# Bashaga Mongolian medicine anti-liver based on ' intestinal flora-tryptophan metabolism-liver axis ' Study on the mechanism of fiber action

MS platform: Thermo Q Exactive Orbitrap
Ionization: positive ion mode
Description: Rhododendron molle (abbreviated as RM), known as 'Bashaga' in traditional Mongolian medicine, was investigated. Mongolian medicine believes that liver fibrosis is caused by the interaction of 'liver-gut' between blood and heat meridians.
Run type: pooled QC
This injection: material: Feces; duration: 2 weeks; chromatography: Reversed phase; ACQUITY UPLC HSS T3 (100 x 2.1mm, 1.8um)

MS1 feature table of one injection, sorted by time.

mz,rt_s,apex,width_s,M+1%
501.3561,585,5.2e5,26,-
193.1590,585,5.1e5,24,-
958.6226,585,5.0e5,19,66
221.1902,585,4.8e5,15,-
159.1171,585,4.2e5,15,-
405.2997,585,4.2e5,24,-
627.4231,585,3.8e5,21,-
939.0875,585,3.7e5,21,-
661.4648,585,3.6e5,17,-
794.0006,585,3.6e5,26,86
440.3262,585,3.5e5,17,-
519.3066,585,3.5e5,56,-
937.6123,585,3.4e5,19,-
647.4504,585,3.2e5,17,-
468.3537,585,3.2e5,52,-
591.4622,585,3.0e5,15,-
499.3762,585,2.3e5,13,-
335.1517,587,2.4e6,9,-
663.4810,587,1.3e6,13,34
441.3374,587,1.0e6,9,30
357.2790,587,7.9e5,9,-
123.0794,587,6.9e5,15,-
769.5104,587,5.8e5,21,73
495.3442,587,4.8e5,13,-
833.4798,587,4.6e5,21,-
875.5249,587,4.1e5,30,103
261.2216,587,3.7e5,13,-
725.4849,587,3.4e5,28,93
659.4482,587,3.1e5,17,-
980.6355,587,2.8e5,21,110
514.3221,587,1.7e5,15,-
467.3275,589,2.4e6,6,-
417.2437,589,1.5e6,24,46
423.2900,589,1.2e6,6,-
463.2791,589,1.1e6,9,-
917.0739,589,6.7e5,24,77
747.4967,589,5.4e5,15,63
791.5232,589,4.4e5,24,116
661.7547,589,4.4e5,15,-
425.3786,589,3.9e5,30,-
130.1642,589,3.7e5,47,-
816.0140,589,3.3e5,26,75
920.0535,589,2.8e5,24,-
727.9623,589,2.7e5,13,-
749.9742,589,2.4e5,17,-
427.3033,591,1.9e6,9,-
633.4703,591,1.5e6,9,-
443.2981,591,1.2e6,9,-
892.5837,591,1.2e6,24,100
914.5969,591,1.0e6,24,92
936.6099,591,8.0e5,15,-
385.3468,591,7.9e5,9,-
895.0609,591,7.9e5,19,-
179.1433,591,6.8e5,17,-
660.1035,591,5.4e5,11,-
630.4177,591,5.3e5,15,104
645.0933,591,5.2e5,17,121
646.7449,591,4.4e5,28,92
617.3942,591,4.1e5,24,90
703.4713,591,3.7e5,30,-
352.3213,591,3.5e5,11,-
872.0750,591,2.8e5,30,-
676.0958,591,2.3e5,13,-
291.2320,594,1.6e6,11,-
165.0913,594,5.9e5,9,-
602.7192,594,2.7e5,13,113
399.2719,596,1.5e6,11,-
423.3259,596,9.0e5,11,-
367.2820,596,6.3e5,9,-
632.0697,596,4.2e5,17,130
394.3165,598,2.2e6,11,20
464.2903,598,2.0e6,6,-
870.5706,598,1.8e6,22,93
497.3606,598,1.7e6,11,31
443.3150,598,1.6e6,6,-
442.3079,598,1.5e6,6,-
851.0346,598,1.4e6,22,90
455.3505,598,1.2e6,9,-
415.3572,598,1.2e6,6,-
829.0220,598,1.1e6,24,134
441.3003,598,1.1e6,9,-
602.4325,598,9.2e5,9,-
191.1068,598,7.8e5,13,-
895.5627,598,7.5e5,21,65
884.5937,598,4.5e5,13,-
510.3923,598,4.0e5,11,-
384.3839,598,3.3e5,15,-
205.1226,598,2.7e5,19,-
894.0882,598,2.4e5,13,-
504.3060,598,1.9e5,17,-
804.5312,600,2.2e6,22,78
848.5575,600,2.1e6,24,91
807.0087,600,1.8e6,24,69
784.9955,600,1.3e6,17,92
200.2278,600,1.2e6,82,-
762.9825,600,1.0e6,24,90
873.0480,600,1.0e6,22,106
479.2773,600,9.4e5,9,-
891.5213,600,8.4e5,11,-
831.4988,600,8.2e5,11,85
809.4865,600,8.0e5,17,62
425.3053,600,7.0e5,13,-
381.3516,600,6.5e5,28,-
719.4582,600,6.0e5,24,-
853.5122,600,5.5e5,19,83
490.3096,600,5.1e5,30,74
130.1538,600,4.3e5,43,-
342.3001,600,4.1e5,11,-
616.0776,600,4.0e5,13,-
898.0394,600,4.0e5,28,-
484.2753,600,3.0e5,30,-
395.3313,600,3.0e5,15,-
775.4371,600,3.0e5,22,-
612.3227,600,2.5e5,13,-
294.2794,602,1.6e6,13,19
123.0794,602,1.3e6,6,-
350.2903,602,1.3e6,9,-
411.3261,602,4.5e5,24,-
409.3104,602,3.2e5,9,-
588.0444,602,2.4e5,15,-
826.5440,604,2.4e6,22,88
446.2646,604,1.9e6,26,53
782.5179,604,1.8e6,30,107
760.5051,604,1.6e6,30,79
451.3185,604,1.1e6,9,-
284.9110,604,1.0e6,39,-
380.3160,604,7.2e5,6,-
787.4732,604,5.2e5,34,112
282.9106,604,4.2e5,30,-
142.9837,604,4.0e5,22,-
325.9376,604,2.9e5,36,-
111.0165,604,2.8e5,60,-
471.2991,604,2.2e5,9,-
166.9833,604,1.8e5,17,-
425.3418,606,1.9e6,11,-
738.4921,606,1.3e6,24,72
443.3520,606,1.1e6,11,-
716.4787,606,1.0e6,24,40
429.3367,606,9.9e5,19,-
470.3362,606,8.9e5,9,-
407.3310,606,8.4e5,6,-
761.5079,606,6.9e5,19,-
783.5213,606,5.9e5,34,-
485.3245,606,5.7e5,13,-
117.9599,606,4.9e5,41,-
743.4475,606,4.9e5,22,-
286.9066,606,4.0e5,41,-
433.3310,606,3.4e5,19,-
445.3680,606,3.4e5,22,-
309.2789,606,3.3e5,13,-
109.5221,609,2.1e6,60,-
165.9831,609,1.9e6,49,-
440.2894,609,1.4e6,11,-
397.3469,609,9.1e5,6,-
165.0913,609,6.0e5,11,-
198.0174,609,5.1e5,43,-
328.9155,609,3.6e5,9,-
587.3844,609,2.2e5,28,-
554.5149,609,2.2e5,11,-
596.4022,611,5.9e5,13,-
132.0323,611,4.0e5,47,-
453.3192,611,2.6e5,26,-
130.5219,611,2.4e5,24,-
555.2936,611,2.1e5,24,-
740.9694,613,1.2e6,19,67
718.9559,613,6.9e5,26,47
469.3295,613,6.7e5,11,-
765.4599,613,6.2e5,22,71
415.3210,613,5.6e5,13,-
784.0225,613,3.9e5,30,-
195.9938,613,3.7e5,24,-
517.2911,613,3.1e5,41,-
101.5093,613,2.9e5,15,-
208.0154,613,2.9e5,23,-
721.4336,613,2.7e5,19,85
374.7266,613,2.6e5,60,-
397.3104,613,2.5e5,17,-
224.9883,613,2.3e5,23,-
463.8448,613,2.1e5,11,-
552.3746,615,1.2e6,9,-
122.0968,615,1.1e6,135,-
115.9645,615,1.0e6,45,-
201.9759,615,8.6e5,79,-
142.9838,615,8.5e5,30,-
431.3524,615,8.3e5,43,-
554.8524,615,8.1e5,9,-
378.3342,615,8.0e5,9,-
716.9806,615,7.4e5,28,-
694.4652,615,7.4e5,28,85
369.3520,615,6.7e5,21,-
130.1642,615,6.0e5,30,-
182.0224,615,5.5e5,17,-
696.9434,615,5.4e5,21,113
679.5381,615,5.4e5,32,-
425.3050,615,5.1e5,13,-
181.9884,615,4.6e5,47,-
100.9571,615,4.2e5,49,-
441.3306,615,3.7e5,17,-
316.1832,615,3.4e5,34,-
699.4204,615,3.2e5,13,-
360.2274,615,3.1e5,19,-
100.0123,615,3.0e5,43,-
243.0025,615,2.7e5,19,-
217.1953,617,2.2e6,8,-
331.2844,617,2.0e6,13,-
475.2857,617,1.4e6,28,62
530.3617,617,1.3e6,9,41
427.3185,617,1.1e6,6,-
235.1327,617,6.8e5,13,-
383.3310,617,5.8e5,24,-
191.1068,617,5.8e5,9,-
166.9910,617,5.0e5,41,-
145.9807,617,4.7e5,62,-
672.4530,617,4.5e5,28,-
674.9298,617,4.0e5,17,67
457.3303,617,3.9e5,34,-
257.2266,617,3.6e5,17,-
112.5168,617,3.5e5,28,-
160.9838,617,2.8e5,26,-
138.9803,617,2.4e5,17,-
120.0259,619,2.3e6,62,-
333.2400,619,2.2e6,17,24
111.5194,619,2.1e6,43,-
143.9811,619,2.1e6,60,-
723.3879,619,1.5e6,8,-
127.0393,619,1.4e6,8,-
340.3211,619,1.0e6,8,-
463.2822,619,8.2e5,13,-
165.9911,619,7.4e5,56,-
177.1640,619,7.2e5,8,-
203.1797,619,6.9e5,8,-
111.0167,619,4.3e5,34,-
113.5188,619,3.9e5,34,-
191.1795,619,3.8e5,13,-
167.9864,619,3.8e5,53,-
171.9931,619,3.5e5,30,-
599.4644,619,3.3e5,13,-
109.5244,619,3.0e5,38,-
628.4263,619,2.5e5,23,-
243.1206,619,2.4e5,26,-
134.5300,619,2.3e5,81,-
112.5201,621,2.2e6,60,-
361.1671,621,2.1e6,6,-
391.3210,621,1.7e6,8,25
153.9935,621,9.8e5,49,-
359.1671,621,8.4e5,11,-
429.3194,621,6.0e5,21,-
954.6354,621,5.5e5,8,-
111.9688,621,3.6e5,23,-
130.9667,621,3.6e5,43,-
100.0143,621,3.2e5,32,-
959.5915,621,3.1e5,13,-
157.9886,621,3.1e5,41,-
161.1327,621,3.1e5,11,-
168.9935,621,2.8e5,17,-
163.9907,624,2.4e6,47,-
132.0354,624,1.8e6,58,-
152.9951,624,1.7e6,32,-
100.5105,624,1.6e6,58,-
312.6766,624,1.3e6,8,-
179.9857,624,1.3e6,21,-
347.1392,624,1.1e6,8,-
476.2892,624,1.1e6,11,-
128.9510,624,1.1e6,28,-
153.0111,624,9.5e5,62,-
910.6097,624,7.4e5,13,-
111.9848,624,6.7e5,23,-
140.9857,624,5.6e5,56,-
357.2789,624,4.8e5,17,-
915.5645,624,4.8e5,15,-
185.9891,624,4.6e5,38,-
630.4781,624,4.1e5,30,-
167.9822,624,4.0e5,23,-
131.9744,624,3.5e5,30,-
112.9672,624,3.3e5,34,-
635.4853,624,3.1e5,11,-
196.0171,626,2.2e6,49,-
209.0131,626,2.0e6,58,-
481.2931,626,1.5e6,11,-
112.5185,626,8.7e5,30,-
457.3502,626,8.2e5,9,-
866.5829,626,7.4e5,11,-
221.0122,626,7.0e5,30,-
178.9910,626,6.7e5,47,-
185.0077,626,6.4e5,62,-
822.5575,626,6.3e5,9,-
871.5389,626,5.5e5,9,-
155.9908,626,5.4e5,30,-
485.3243,626,5.2e5,21,-
587.4257,626,4.7e5,19,-
203.0218,626,4.6e5,15,-
188.9788,626,4.0e5,53,-
354.9320,626,3.7e5,62,-
108.0233,626,3.2e5,41,-
155.9875,626,3.1e5,23,-
137.9876,626,3.0e5,36,-
200.0129,626,2.5e5,21,-
109.5158,626,1.9e5,21,-
223.9885,628,2.0e6,68,-
495.3453,628,1.6e6,9,-
226.0122,628,1.3e6,41,-
140.9958,628,1.2e6,68,-
121.0236,628,1.2e6,53,-
114.0170,628,1.1e6,51,-
189.1640,628,1.1e6,9,-
133.5303,628,8.1e5,47,-
600.4158,628,7.7e5,9,-
471.3452,628,6.4e5,19,-
133.0333,628,6.4e5,43,-
108.5181,628,6.3e5,26,-
778.5311,628,6.3e5,15,-
130.1542,628,6.0e5,30,-
473.3625,628,5.2e5,11,-
142.9913,628,5.2e5,45,-
783.4867,628,4.8e5,15,-
112.0238,628,3.6e5,38,-
110.0165,628,3.5e5,62,-
331.2067,628,3.4e5,60,-
143.9590,628,3.2e5,41,-
195.0094,628,3.1e5,21,-
356.3160,628,2.8e5,15,-
670.3640,628,2.4e5,17,-
282.2793,630,2.0e6,8,-
256.2637,630,1.8e6,11,-
228.0076,630,5.2e5,40,-
193.1590,630,3.9e5,11,-
501.3566,630,3.7e5,38,-
631.3585,630,3.5e5,21,-
211.0106,630,3.1e5,43,-
190.0500,630,2.9e5,19,-
110.0717,630,2.3e5,21,-
138.9955,632,2.1e6,56,-
455.3151,632,1.4e6,8,-
543.3981,632,1.3e6,6,45
417.3684,632,1.2e6,23,-
376.1937,632,8.8e5,8,-
661.4645,632,8.0e5,23,32
573.4513,632,7.7e5,34,45
870.6143,632,7.0e5,8,-
201.2344,632,5.8e5,90,-
331.2635,632,5.2e5,23,-
735.5043,632,5.1e5,11,-
180.9899,632,4.9e5,34,-
335.1669,632,4.6e5,8,-
739.4588,632,4.2e5,8,-
247.1668,632,4.1e5,75,-
215.9837,632,3.7e5,13,-
638.5350,632,3.1e5,26,-
609.4125,632,2.7e5,17,-
498.2703,632,2.5e5,34,-
185.9836,632,2.1e5,17,-
453.3341,634,2.2e6,26,36
521.3848,634,2.2e6,6,68
479.3133,634,2.2e6,8,-
643.4908,634,2.2e6,11,-
247.2422,634,1.9e6,8,-
633.4708,634,1.8e6,11,34
338.2691,634,1.7e6,8,-
615.4597,634,1.7e6,28,47
613.4439,634,1.7e6,15,47
263.2371,634,1.6e6,11,-
200.2279,634,1.5e6,51,24
556.5303,634,1.4e6,19,32
631.4908,634,1.3e6,13,39
188.0006,634,1.2e6,8,-
248.1401,634,1.2e6,8,-
629.4751,634,1.2e6,28,-
631.4549,634,1.2e6,28,39
398.2418,634,1.1e6,8,-
141.9588,634,1.1e6,43,-
313.2737,634,1.0e6,11,-
439.3195,634,9.6e5,23,-
826.5884,634,9.5e5,6,-
578.5121,634,8.9e5,11,45
281.2476,634,8.5e5,13,-
629.4393,634,7.7e5,28,63
268.6535,634,7.6e5,8,-
438.3446,634,7.6e5,15,-
435.4442,634,6.8e5,8,-
371.2406,634,6.2e5,11,-
659.4493,634,5.9e5,13,-
665.4970,634,5.8e5,8,-
600.3589,634,5.7e5,45,-
224.0117,634,5.3e5,34,-
625.5019,634,5.2e5,15,-
605.4222,634,4.9e5,15,-
896.6314,634,4.2e5,19,-
473.3092,634,4.2e5,11,-
493.2531,634,4.2e5,23,-
445.2774,634,4.2e5,11,-
465.1654,634,4.1e5,21,-
427.3034,634,4.0e5,17,-
299.2584,634,3.9e5,15,-
200.2528,634,3.9e5,45,-
406.3293,634,3.8e5,8,-
963.6001,634,3.8e5,9,-
641.4752,634,3.7e5,21,-
613.4801,634,3.7e5,11,-
589.4461,634,3.7e5,11,-
662.4107,634,3.5e5,13,-
